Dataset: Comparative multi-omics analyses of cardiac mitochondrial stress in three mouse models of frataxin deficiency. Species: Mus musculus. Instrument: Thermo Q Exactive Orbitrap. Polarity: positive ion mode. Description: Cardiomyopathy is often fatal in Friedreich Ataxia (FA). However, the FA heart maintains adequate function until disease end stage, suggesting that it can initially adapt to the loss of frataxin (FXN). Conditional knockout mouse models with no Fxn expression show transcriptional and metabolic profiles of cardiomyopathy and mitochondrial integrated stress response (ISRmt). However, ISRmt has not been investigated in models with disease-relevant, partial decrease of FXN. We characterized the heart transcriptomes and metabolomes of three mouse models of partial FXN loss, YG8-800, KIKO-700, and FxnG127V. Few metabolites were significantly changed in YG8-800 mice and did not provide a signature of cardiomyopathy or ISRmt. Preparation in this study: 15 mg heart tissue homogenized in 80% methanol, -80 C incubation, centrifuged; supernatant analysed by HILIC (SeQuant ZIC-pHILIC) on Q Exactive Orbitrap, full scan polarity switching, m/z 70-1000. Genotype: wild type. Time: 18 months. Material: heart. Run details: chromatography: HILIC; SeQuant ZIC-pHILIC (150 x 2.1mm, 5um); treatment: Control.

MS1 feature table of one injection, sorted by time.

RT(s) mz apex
1051 186.995 5.7e4
1051 146.019 3.5e4
1053 105.042 2.6e5
1053 88.076 1.2e5
1053 96.044 8.2e4
1054 151.096 1.1e5
1057 185.050 4.8e4
1058 315.970 4.0e4
1058 146.165 3.9e4
1060 168.946 1.0e5
1061 187.037 3.7e4
1061 144.592 3.6e4
1062 137.071 6.8e4
1062 139.050 4.8e4
1066 153.066 4.1e4
1066 258.022 2.6e4
1069 296.926 5.7e4
1069 418.892 5.5e4
1069 228.064 4.4e4
1069 262.977 3.3e4
1069 416.913 2.9e4
1070 339.970 7.3e4
1070 338.936 4.3e4
1070 404.908 3.2e4
1070 304.004 2.8e4
1072 203.061 1.9e5
1072 162.034 1.2e5
1072 90.091 1.2e5
1072 264.011 5.9e4
1074 298.944 1.3e5
1074 143.040 3.7e4
1076 374.903 1.3e5
1076 351.937 8.7e4
1076 240.011 6.4e4
1076 245.071 5.0e4
1076 536.861 3.3e4
1076 216.011 2.7e4
1077 393.297 8.1e4
1077 452.880 7.2e4
1077 405.199 5.3e4
